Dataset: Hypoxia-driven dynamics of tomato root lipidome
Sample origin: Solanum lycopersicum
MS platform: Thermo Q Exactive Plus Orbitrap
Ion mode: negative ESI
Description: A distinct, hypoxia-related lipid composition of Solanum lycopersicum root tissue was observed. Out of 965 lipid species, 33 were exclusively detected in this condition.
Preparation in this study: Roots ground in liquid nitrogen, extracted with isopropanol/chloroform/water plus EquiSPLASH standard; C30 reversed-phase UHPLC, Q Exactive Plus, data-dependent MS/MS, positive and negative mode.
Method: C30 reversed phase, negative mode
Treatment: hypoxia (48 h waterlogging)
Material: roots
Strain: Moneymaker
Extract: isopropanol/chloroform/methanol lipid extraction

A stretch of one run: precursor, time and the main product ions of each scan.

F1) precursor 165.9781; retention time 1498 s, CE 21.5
87.0010:2;165.9780:100.

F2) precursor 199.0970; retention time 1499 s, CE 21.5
61.9868:14;96.9247:15;110.9417:17;111.0800:9;152.9149:11;153.0900:10;154.8941:13;155.1064:54;156.8936:61;166.8902:30;182.8608:17;199.0969:100.

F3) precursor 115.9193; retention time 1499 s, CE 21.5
99.9242:12;115.9193:100.

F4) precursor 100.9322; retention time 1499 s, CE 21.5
64.9706:1;100.9321:100.

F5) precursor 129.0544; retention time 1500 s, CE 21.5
69.0904:8;69.9337:100;72.0823:9;84.9369:9;85.0280:52;99.9247:18;101.0229:21;129.0547:16.

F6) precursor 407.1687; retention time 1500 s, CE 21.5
68.9941:10;76.0725:4;95.8540:4;112.9842:100.

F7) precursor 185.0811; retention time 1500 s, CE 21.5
60.0885:4;123.0798:7;125.0956:23;127.8880:8;138.8890:12;139.8884:6;140.8987:66;141.0547:7;141.0908:64;141.9033:7;156.8938:100;167.0699:8;185.0807:45.

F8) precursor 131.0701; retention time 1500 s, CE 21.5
52.9917:9;71.9408:10;74.9423:12;85.0643:27;87.0436:100;99.9242:48;113.0233:12;113.9247:86;131.0699:75.

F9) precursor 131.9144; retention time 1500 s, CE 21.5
99.9244:6;100.9321:8;115.9193:100.

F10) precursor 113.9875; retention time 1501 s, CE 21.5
57.0331:4;59.0486:3;68.9942:100;69.9976:84;73.9339:1;97.9297:10;113.9875:21.

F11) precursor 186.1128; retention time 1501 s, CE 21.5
59.0122:3;97.9141:2;125.0958:65;127.8880:5;139.8881:3;141.0917:2;141.9037:2;142.8969:10;143.0699:2;158.8920:19;169.0857:3;186.1126:100.

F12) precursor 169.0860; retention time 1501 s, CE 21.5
56.0827:3;61.9597:3;70.8919:12;70.8962:8;71.0487:11;83.0488:4;86.9742:4;97.0280:4;97.0641:12;125.0593:7;125.0958:100;126.0993:4;169.0860:43.

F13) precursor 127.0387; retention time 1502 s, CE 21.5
83.0487:100;94.1245:27;99.1248:30;103.8740:27;109.0175:26;116.8838:27;127.0386:52.

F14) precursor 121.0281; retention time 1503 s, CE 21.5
54.8672:2;64.8071:2;70.1723:7;70.1766:11;82.6445:2;94.0286:6;113.7027:2;121.0281:100.

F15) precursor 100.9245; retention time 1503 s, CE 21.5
69.0570:51;81.9883:2;100.9245:100.

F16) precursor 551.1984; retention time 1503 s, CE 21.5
68.9942:13;112.9841:100;206.8455:3.

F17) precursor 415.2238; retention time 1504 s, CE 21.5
52.0679:78;64.0770:86;93.9152:100;236.8853:91;270.3369:86;298.9399:92;400.0113:99.

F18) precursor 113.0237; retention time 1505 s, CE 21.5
59.0487:2;68.9617:6;68.9942:100.

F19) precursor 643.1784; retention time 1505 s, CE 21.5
64.0824:9;69.9932:100;100.9322:16;115.9191:43;158.9743:73;214.7774:9;229.1379:9;312.8460:9;364.2100:10;484.1793:12.

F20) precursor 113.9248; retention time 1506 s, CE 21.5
57.0332:3;59.0487:5;68.9942:100;69.9976:92;93.0424:2;97.9298:6;113.9248:57.

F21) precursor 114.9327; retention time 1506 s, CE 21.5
68.9942:51;71.0123:4;71.0487:7;86.0351:3;97.9295:11;99.9243:57;110.1100:3;114.9326:100.

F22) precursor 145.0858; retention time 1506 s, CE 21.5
50.9087:2;59.0123:2;67.0825:1;83.0487:16;99.0801:9;99.9243:7;100.9321:41;101.0592:15;101.9325:6;114.9338:2;115.9193:100;116.9194:10;116.9270:3;127.0386:2;145.0858:11.

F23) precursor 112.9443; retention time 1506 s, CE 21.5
59.0487:1;68.9942:100.

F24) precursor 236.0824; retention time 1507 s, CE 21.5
51.9468:6;82.9136:6;87.9238:8;91.9139:6;91.9297:27;103.9185:24;106.9419:7;118.8771:6;130.1404:6;145.9301:12;174.0087:20;176.0243:71;178.0401:100;190.9280:11;203.9405:15;203.9586:7;204.9402:16;236.0829:25.

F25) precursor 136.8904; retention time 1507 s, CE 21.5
51.9699:3;93.0331:32;107.9149:4;136.8905:100.

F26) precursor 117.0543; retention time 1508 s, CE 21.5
73.0279:35;99.9242:100;100.9243:12.

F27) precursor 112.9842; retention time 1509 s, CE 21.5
59.0488:2;68.9942:100;112.9842:10.

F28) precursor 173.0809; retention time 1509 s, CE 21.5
59.0122:4;70.9390:11;111.0801:61;116.9278:2;129.0908:4;131.0809:2;145.0866:3;173.0809:100.

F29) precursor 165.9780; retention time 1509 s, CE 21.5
101.9241:3;110.8680:2;154.9502:2;165.9780:100.

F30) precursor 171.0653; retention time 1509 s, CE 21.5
59.0123:11;60.0324:8;70.0676:21;70.0718:56;109.0643:20;111.0801:9;127.0751:100;127.1115:21;145.9706:8;171.0651:57.

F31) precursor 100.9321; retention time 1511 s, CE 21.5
78.9249:2;100.9321:100.

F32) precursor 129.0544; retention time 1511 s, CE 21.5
80.9741:20;85.0279:100;101.0229:36.

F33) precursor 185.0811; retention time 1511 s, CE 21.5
123.0805:14;125.0956:31;138.8899:9;140.8985:10;141.0909:100;156.8936:25;169.0955:7;185.0814:73.

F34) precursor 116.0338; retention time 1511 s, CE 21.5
73.0281:16;98.0229:7;99.9243:100;100.9244:4.

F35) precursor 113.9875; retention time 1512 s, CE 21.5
57.0331:3;59.0488:4;68.9942:100;69.9976:85;97.9297:4;113.9876:16.

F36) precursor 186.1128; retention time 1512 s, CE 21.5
66.0935:1;71.0894:7;92.1006:2;97.0641:2;125.0958:64;127.8884:3;142.1220:2;142.8969:2;186.1126:100.

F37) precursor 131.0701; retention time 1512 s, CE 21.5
85.0644:34;87.0435:100;113.8771:9;113.9250:28;131.0702:48.

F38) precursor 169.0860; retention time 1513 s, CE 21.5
71.0485:11;83.0484:5;89.8954:3;97.0643:8;123.0807:4;125.0591:7;125.0958:100;135.0066:3;141.0913:4;169.0859:43.

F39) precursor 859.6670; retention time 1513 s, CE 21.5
70.9984:40;71.0025:100;79.9066:22;127.1593:24;291.1915:24;434.2478:27;500.9094:25;536.4506:31;830.3893:32.

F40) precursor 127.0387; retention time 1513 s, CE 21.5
74.1054:39;83.0487:100;127.0389:84.
